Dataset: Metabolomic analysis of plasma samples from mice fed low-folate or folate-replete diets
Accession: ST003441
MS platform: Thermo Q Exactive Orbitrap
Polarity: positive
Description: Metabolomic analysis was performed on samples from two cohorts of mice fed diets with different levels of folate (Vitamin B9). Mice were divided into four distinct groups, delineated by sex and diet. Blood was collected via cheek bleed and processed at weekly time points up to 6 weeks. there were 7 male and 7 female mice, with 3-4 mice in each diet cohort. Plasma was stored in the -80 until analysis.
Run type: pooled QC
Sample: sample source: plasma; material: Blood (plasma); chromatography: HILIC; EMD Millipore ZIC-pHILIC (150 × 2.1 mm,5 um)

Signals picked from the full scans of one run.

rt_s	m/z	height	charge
959	168.069	2.5e5	-
959	135.096	1.0e5	-
959	237.196	7.1e4	-
959	213.123	6.4e4	-
959	96.064	5.7e4	-
960	109.076	7.5e4	-
960	126.055	7.4e4	-
961	311.945	1.2e5	-
961	251.047	8.1e4	-
963	139.018	1.1e5	-
963	202.069	6.2e4	-
963	213.160	5.9e4	-
963	366.210	5.3e4	-
965	167.034	7.9e4	-
965	142.098	5.8e4	-
966	139.050	1.5e5	-
966	128.071	8.5e4	-
967	110.071	6.9e4	-
967	166.975	4.8e4	-
968	129.066	9.2e4	-
968	136.062	8.2e4	-
968	154.123	7.8e4	-
968	420.332	7.0e4	-
968	220.182	6.4e4	-
971	212.164	6.2e4	-
972	212.012	1.4e5	-
972	137.096	9.2e4	-
972	744.727	7.7e4	-
972	423.182	6.2e4	-
973	74.096	1.2e5	-
973	212.112	8.0e4	-
973	150.121	7.1e4	-
973	160.097	6.0e4	-
973	91.075	5.8e4	-
974	213.160	7.1e4	-
974	183.102	6.1e4	-
974	296.926	6.0e4	-
974	275.104	5.8e4	-
974	142.098	5.4e4	-
974	140.082	5.0e4	-
976	434.334	8.6e4	-
978	249.185	9.2e4	-
978	171.100	7.2e4	-
978	158.118	6.6e4	-
979	199.169	1.1e5	-
979	316.188	8.7e4	-
979	413.266	6.7e4	-
980	145.986	7.5e4	-
980	213.123	5.6e4	-
982	126.103	2.2e5	-
982	212.081	1.5e5	-
982	169.134	7.3e4	-
982	120.024	6.0e4	-
982	98.060	6.0e4	-
982	168.946	5.8e4	-
982	167.107	5.4e4	-
983	135.107	1.1e5	-
983	161.096	9.5e4	-
983	172.097	8.0e4	-
984	170.118	9.1e4	-
984	154.123	6.8e4	-
984	199.144	5.1e4	-
985	135.096	1.1e5	-
985	100.039	8.2e4	-
985	126.074	7.6e4	-
986	447.346	7.9e4	-
988	213.094	2.5e5	-
988	81.045	6.7e4	-
989	384.221	8.9e4	-
990	151.112	8.6e4	-
990	218.936	7.5e4	-
990	563.996	7.1e4	-
990	116.115	5.3e4	-
993	375.937	1.1e5	-
994	140.118	6.4e4	-
995	209.069	1.4e5	-
996	143.082	6.4e4	-
997	211.169	6.7e4	-
997	127.050	6.4e4	-
999	193.159	5.4e4	-
1001	119.090	1.1e5	-
1001	178.123	8.2e4	-
1001	198.112	7.3e4	-
1001	119.040	5.9e4	-
1001	105.954	5.9e4	-
1001	213.123	5.8e4	-
1002	352.921	1.1e5	-
1002	190.107	7.2e4	-
1002	220.182	6.0e4	-
1002	153.091	5.6e4	-
1002	296.051	5.5e4	-
1003	237.196	6.5e4	-
1005	80.049	7.0e4	-
1005	119.086	6.5e4	-
1005	172.097	5.9e4	-
1005	100.112	5.6e4	-
1006	171.138	1.2e5	-
1006	420.332	7.9e4	-
1006	229.199	5.4e4	-
1008	212.014	1.7e5	-
1008	198.001	1.1e5	-
1008	199.144	6.2e4	-
1008	91.075	5.8e4	-
1009	197.017	7.8e4	-
1009	156.102	5.8e4	-
1011	351.937	1.4e5	-
1011	233.968	9.1e4	-
1011	378.900	8.6e4	-
1011	335.157	8.1e4	-
1011	127.050	5.9e4	-
1011	140.082	5.3e4	-
1012	126.066	9.0e4	-
1013	163.133	1.5e5	-
1013	195.123	8.7e4	-
1013	297.960	8.5e4	-
1013	143.082	5.2e4	-
1014	166.123	7.0e4	-
1017	250.178	7.2e4	-
1017	140.118	5.5e4	-
1018	173.137	1.2e5	-
1019	120.024	7.9e4	-
1019	100.024	6.9e4	-
1019	213.160	6.0e4	-
1019	366.210	4.7e4	-
1020	135.107	1.2e5	-
1022	215.094	2.1e5	-
1022	216.067	4.9e4	-
1022	121.028	4.7e4	-
1022	212.116	4.6e4	-
1023	452.880	1.4e5	-
1023	212.127	9.2e4	-
1023	167.107	6.8e4	-
1023	119.086	5.7e4	-
1023	98.060	5.1e4	-
1024	219.195	9.7e4	-
1024	136.950	9.5e4	-
1025	137.106	1.2e5	-
1025	115.075	9.3e4	-
1025	275.103	7.3e4	-
1026	162.929	1.6e5	-
1026	212.109	1.5e5	-
1026	87.044	1.2e5	-
1026	135.096	1.1e5	-
1026	422.868	7.7e4	-
1026	943.748	7.1e4	-
1026	120.972	5.8e4	-
1026	273.960	4.9e4	-
1029	90.063	1.1e5	-
1029	251.000	9.8e4	-
1029	420.332	7.9e4	-
1029	344.892	7.0e4	-
1030	212.177	1.6e5	-
1030	189.149	1.2e5	-
1030	233.915	1.2e5	-
1030	353.207	7.7e4	-
1030	105.954	6.2e4	-
1030	162.076	6.1e4	-
1030	140.959	6.0e4	-
1031	236.081	1.0e5	-
1031	96.957	9.7e4	-
1031	404.858	7.3e4	-
1031	197.017	6.6e4	-
1031	202.934	5.6e4	-
1032	193.159	6.5e4	-
1032	121.028	4.9e4	-
1034	125.090	6.6e4	-
1034	257.968	6.3e4	-
1035	212.080	1.2e5	-
1035	160.097	5.4e4	-
1036	166.123	7.7e4	-
1036	135.143	6.6e4	-
1036	140.118	5.4e4	-
1037	421.173	1.1e5	-
1037	213.160	8.9e4	-
1037	203.053	7.3e4	-
1037	212.164	7.2e4	-
1037	114.055	5.3e4	-
1038	102.091	6.5e4	-
1040	240.142	9.3e4	-
1040	251.047	7.4e4	-
1040	190.107	7.1e4	-
1040	153.091	6.3e4	-
1040	141.091	5.0e4	-
1040	199.144	4.9e4	-
1040	79.021	4.8e4	-
1041	212.179	1.4e5	-
1041	234.065	7.9e4	-
1041	300.885	6.6e4	-
1042	100.039	7.8e4	-
1042	231.124	6.3e4	-
1042	169.086	6.0e4	-
1042	273.960	5.0e4	-
1042	215.103	4.7e4	-
1043	160.097	7.1e4	-
1043	119.040	6.9e4	-
1043	180.102	5.2e4	-
1043	290.087	4.9e4	-
1043	228.232	4.6e4	-
1045	212.012	1.6e5	-
1045	151.097	8.3e4	-
